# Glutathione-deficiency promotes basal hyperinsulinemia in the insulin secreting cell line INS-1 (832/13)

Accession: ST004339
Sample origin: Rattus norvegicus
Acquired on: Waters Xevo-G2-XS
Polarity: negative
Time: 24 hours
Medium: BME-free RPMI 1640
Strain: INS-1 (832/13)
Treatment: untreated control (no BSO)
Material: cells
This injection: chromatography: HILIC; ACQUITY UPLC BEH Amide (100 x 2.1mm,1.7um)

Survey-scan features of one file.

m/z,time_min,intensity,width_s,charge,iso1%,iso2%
220.879,7.07,6.0e3,2,-,-,-
540.932,7.07,5.9e3,4,1,25,-
421.369,7.09,4.1e4,2,-,-,-
323.355,7.09,4.0e4,3,1,6,-
345.009,7.09,1.2e4,3,-,-,-
293.134,7.09,1.2e4,4,-,-,-
421.472,7.09,1.0e4,2,-,-,-
584.909,7.09,7.6e3,3,-,-,-
671.010,7.09,4.5e4,2,1,19,7
707.030,7.09,3.8e4,3,1,22,-
689.020,7.09,2.7e4,2,1,25,-
306.048,7.09,1.4e4,3,-,-,-
211.001,7.09,9.7e3,3,-,-,-
280.022,7.09,9.1e3,3,-,-,-
647.323,7.10,4.1e4,2,-,-,-
129.018,7.10,3.6e4,2,1,6,-
173.007,7.10,3.3e4,2,1,8,-
526.106,7.10,1.4e4,4,1,19,8
522.981,7.10,1.1e4,2,-,-,-
85.028,7.10,9.3e3,2,-,-,-
248.973,7.10,8.8e3,9,-,-,-
647.526,7.10,8.2e3,1,-,-,-
401.005,7.10,7.9e4,3,1,11,-
382.995,7.10,6.9e4,3,1,12,-
615.117,7.10,2.9e4,3,1,18,-
584.267,7.10,2.5e4,2,2,51,-
537.095,7.10,1.7e4,2,-,-,-
111.008,7.10,9.6e3,2,-,-,-
133.012,7.10,8.2e3,3,-,-,-
424.047,7.11,7.1e4,1,1,14,-
1169.545,7.11,4.1e4,2,1,56,19
604.058,7.11,2.1e4,2,1,20,-
294.082,7.11,1.9e4,2,1,12,-
325.184,7.11,1.5e4,4,1,16,-
580.100,7.11,1.0e4,2,-,-,-
833.751,7.11,8.5e3,2,3,134,-
136.963,7.11,6.8e3,3,-,-,-
191.018,7.11,6.6e3,3,-,-,-
535.038,7.11,6.6e3,2,1,20,-
389.049,7.12,3.4e4,3,-,-,-
98.954,7.12,1.6e4,2,-,-,-
234.914,7.12,9.8e3,3,-,-,-
174.946,7.13,7.0e4,18,-,-,-
240.895,7.13,4.1e4,2,-,-,-
220.879,7.13,1.3e4,2,-,-,-
239.173,7.13,5.5e4,9,-,-,-
542.927,7.13,3.5e4,2,1,14,6
394.845,7.13,1.4e4,8,-,-,-
406.090,7.13,1.3e4,3,-,-,-
585.322,7.13,1.3e4,1,-,-,-
338.915,7.13,7.6e3,10,1,15,-
473.084,7.13,6.3e3,2,-,-,-
254.914,7.14,9.1e4,8,-,-,-
154.026,7.14,8.7e3,3,-,-,-
386.833,7.14,8.7e3,4,1,22,-
707.000,7.14,8.3e3,2,1,24,-
505.989,7.14,6.8e3,7,-,-,-
360.816,7.14,6.7e3,3,-,-,-
804.978,7.14,6.1e3,2,1,25,-
198.917,7.14,4.3e4,7,-,-,-
438.791,7.14,2.4e4,3,-,-,-
691.803,7.14,1.7e4,2,1,12,-
456.800,7.14,1.4e4,3,-,-,-
496.785,7.14,1.1e4,3,-,-,-
447.794,7.14,9.7e3,3,-,-,-
400.872,7.14,8.3e3,3,1,17,14
427.316,7.14,6.8e3,3,-,-,-
418.881,7.15,7.9e4,3,1,14,9
426.817,7.15,4.0e4,3,1,17,-
336.873,7.15,4.0e4,3,-,-,-
471.903,7.15,3.4e4,2,1,8,6
218.893,7.15,2.4e4,3,-,-,-
314.903,7.15,2.0e4,3,-,-,-
279.950,7.15,1.8e4,4,-,-,-
498.847,7.15,1.4e4,3,1,13,10
416.307,7.15,1.4e4,2,-,-,-
536.767,7.15,1.2e4,3,1,20,-
320.904,7.15,1.0e4,4,1,12,-
281.848,7.15,9.9e3,3,-,-,-
282.846,7.15,9.1e3,3,-,-,-
80.962,7.15,7.6e3,6,-,-,-
576.757,7.15,6.1e3,3,-,-,-
611.836,7.15,5.8e3,3,-,-,-
398.886,7.15,5.7e3,3,-,-,-
436.826,7.15,7.6e4,3,-,-,-
415.220,7.15,6.6e4,3,-,-,-
474.812,7.15,5.8e4,3,1,8,8
444.951,7.15,3.4e4,4,1,10,9
358.825,7.15,2.2e4,4,-,-,-
300.858,7.15,1.5e4,4,-,-,-
299.858,7.15,1.5e4,4,-,-,-
335.879,7.15,1.4e4,4,-,-,-
516.858,7.15,1.3e4,3,-,-,-
416.061,7.15,1.2e4,2,-,-,-
656.727,7.15,1.2e4,3,1,18,15
267.880,7.15,1.1e4,4,-,-,-
572.789,7.15,6.9e3,3,-,-,-
216.928,7.16,3.7e4,4,-,-,-
317.868,7.16,2.2e4,4,-,-,-
237.901,7.16,1.4e4,7,-,-,-
79.547,7.16,8.5e3,3,-,-,-
177.815,7.16,7.6e3,4,-,-,-
376.835,7.16,4.2e4,4,-,-,-
698.288,7.16,1.2e4,2,-,-,-
918.188,7.16,8.4e3,2,-,-,-
180.971,7.16,7.1e3,4,-,-,-
377.831,7.16,6.9e3,5,-,-,-
218.890,7.17,2.2e4,4,-,-,-
600.559,7.17,1.1e4,2,-,-,-
259.020,7.17,3.4e4,3,1,7,-
241.013,7.17,8.7e3,3,-,-,-
497.100,7.18,2.7e4,2,1,18,11
261.938,7.18,1.0e4,4,-,-,-
527.904,7.18,8.2e4,3,1,8,5
649.826,7.18,1.5e4,3,-,-,-
300.047,7.18,1.5e4,3,1,12,-
569.859,7.18,1.2e4,3,1,15,18
313.938,7.18,1.1e4,3,-,-,-
156.935,7.18,1.1e4,8,-,-,-
426.941,7.18,6.9e3,2,-,-,-
411.915,7.18,6.7e3,2,-,-,-
354.876,7.18,6.3e3,2,-,-,-
551.846,7.18,6.0e3,3,-,-,-
388.064,7.19,8.8e4,3,1,11,3
290.085,7.19,7.2e4,3,-,-,-
509.988,7.19,4.3e4,3,1,15,7
318.860,7.19,4.2e4,2,-,-,-
370.050,7.19,2.6e4,2,1,13,5
331.950,7.19,2.2e4,3,1,12,-
613.391,7.19,1.9e4,2,-,-,-
329.986,7.19,1.7e4,3,-,-,-
429.926,7.19,1.5e4,3,-,-,-
491.975,7.19,1.4e4,3,1,22,-
482.959,7.19,1.3e4,3,1,13,-
447.937,7.19,1.3e4,3,1,13,17
340.905,7.19,1.1e4,2,-,-,-
480.977,7.19,8.8e3,2,-,-,-
640.961,7.19,7.9e3,3,-,-,-
699.354,7.19,7.6e3,3,1,35,-
273.073,7.19,7.0e3,3,-,-,-
210.027,7.19,5.1e4,3,1,5,-
112.050,7.19,2.1e4,2,1,5,-
192.018,7.19,1.8e4,3,-,-,-
367.971,7.19,1.3e4,3,1,11,-
349.960,7.19,9.1e3,3,1,13,-
352.042,7.19,6.6e3,2,-,-,-
421.062,7.20,1.1e4,2,-,-,-
449.133,7.20,6.4e3,5,1,22,-
239.898,7.21,6.7e3,6,-,-,-
347.032,7.21,5.7e4,4,1,8,5
445.052,7.21,1.9e4,2,1,16,-
540.053,7.22,3.4e4,3,-,-,-
307.150,7.22,1.8e4,6,-,-,-
430.022,7.22,7.4e3,2,1,20,-
188.055,7.23,5.4e4,3,1,9,-
264.107,7.23,2.1e4,3,-,-,-
298.069,7.23,1.5e4,3,-,-,-
170.044,7.23,1.5e4,3,1,8,-
239.046,7.23,8.4e4,4,-,-,-
410.027,7.23,5.9e3,3,1,20,-
215.114,7.24,2.5e4,4,1,9,-
225.006,7.24,1.1e4,2,-,-,-
621.083,7.24,5.9e3,3,-,-,-
335.156,7.24,6.1e4,3,1,13,-
433.132,7.24,2.5e4,3,1,14,-
317.056,7.25,3.4e4,3,1,10,5
566.362,7.25,2.5e4,2,-,-,-
282.557,7.25,1.5e4,6,2,23,-
282.027,7.25,1.3e4,3,-,-,-
541.037,7.25,9.0e3,2,1,20,-
331.896,7.25,6.4e3,4,-,-,-
566.557,7.25,6.3e3,2,-,-,-
420.198,7.25,1.8e4,3,1,18,-
403.198,7.25,1.7e4,3,-,-,-
588.105,7.25,1.1e4,5,1,24,-
384.984,7.25,8.5e3,3,-,-,-
365.119,7.26,1.5e4,3,1,16,-
268.900,7.26,5.1e4,4,-,-,-
565.286,7.26,1.9e4,2,-,-,-
325.035,7.27,6.3e4,2,1,9,6
248.970,7.27,9.0e3,14,-,-,-
248.973,7.28,8.7e3,3,-,-,-
1194.591,7.29,4.6e4,3,2,127,-
796.056,7.29,1.0e4,3,3,134,-
360.105,7.29,1.0e4,2,1,20,-
297.954,7.29,6.3e3,3,-,-,-
237.987,7.30,2.4e4,2,-,-,-
219.976,7.30,1.6e4,3,-,-,-
480.012,7.30,1.5e4,3,-,-,-
482.015,7.30,1.2e4,3,-,-,-
478.010,7.30,1.1e4,3,-,-,-
259.970,7.30,9.8e3,4,-,-,-
580.172,7.30,8.1e3,4,1,31,-
1159.068,7.30,7.5e3,3,2,126,-
1065.525,7.30,5.8e3,3,2,117,-
646.084,7.30,2.6e4,3,1,23,15
293.134,7.30,1.9e4,4,-,-,-
219.979,7.30,1.2e4,4,-,-,-
580.177,7.30,8.4e3,3,1,30,-
217.988,7.30,7.4e3,4,-,-,-
